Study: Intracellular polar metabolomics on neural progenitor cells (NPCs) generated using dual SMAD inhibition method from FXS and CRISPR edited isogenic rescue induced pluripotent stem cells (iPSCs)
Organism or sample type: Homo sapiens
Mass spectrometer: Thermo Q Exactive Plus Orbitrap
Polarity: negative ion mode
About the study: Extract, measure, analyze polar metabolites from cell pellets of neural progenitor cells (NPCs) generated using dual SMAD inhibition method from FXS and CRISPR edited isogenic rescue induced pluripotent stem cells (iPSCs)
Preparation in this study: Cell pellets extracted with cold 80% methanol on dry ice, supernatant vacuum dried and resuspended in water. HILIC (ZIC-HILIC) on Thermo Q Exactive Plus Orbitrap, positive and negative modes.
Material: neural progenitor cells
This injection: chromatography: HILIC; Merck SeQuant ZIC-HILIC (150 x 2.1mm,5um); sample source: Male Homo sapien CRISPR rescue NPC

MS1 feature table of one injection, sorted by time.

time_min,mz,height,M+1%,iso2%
11.83,402.996,1.4e5,-,-
11.83,312.850,7.3e4,-,-
11.85,204.033,3.7e5,-,-
11.85,238.870,3.1e5,-,-
11.85,175.024,2.8e5,-,-
11.85,109.941,1.4e5,-,-
11.85,315.849,8.6e4,-,-
11.85,175.946,8.3e4,-,-
11.85,297.153,3.4e5,-,-
11.85,234.872,2.8e5,-,-
11.87,240.871,4.6e5,-,-
11.87,312.172,1.7e5,-,-
11.87,139.937,1.5e5,-,-
11.87,135.011,1.2e5,-,-
11.87,205.073,8.3e4,-,-
11.87,475.843,7.3e4,-,-
11.89,386.034,4.0e5,11,10
11.89,339.200,3.4e5,24,-
11.89,204.938,1.6e5,-,-
11.89,336.899,1.5e5,26,12
11.89,120.019,1.4e5,-,-
11.89,134.051,9.9e4,-,-
11.89,135.067,9.7e4,-,-
11.89,134.071,8.1e4,-,-
11.90,376.100,1.8e5,14,-
11.90,326.188,1.6e5,-,-
11.92,311.169,8.7e5,-,-
11.92,139.006,2.6e5,-,-
11.92,485.135,1.3e5,28,13
11.94,202.942,3.6e5,-,-
11.94,474.843,2.0e5,-,-
11.94,271.473,1.9e5,33,-
11.94,499.150,1.3e5,29,-
11.94,248.080,1.2e5,-,-
11.94,134.041,1.1e5,-,-
11.97,396.866,1.7e5,-,-
11.97,162.955,1.0e5,-,-
11.97,115.910,9.8e4,-,-
11.97,229.954,8.7e4,-,-
11.97,186.518,8.0e4,-,-
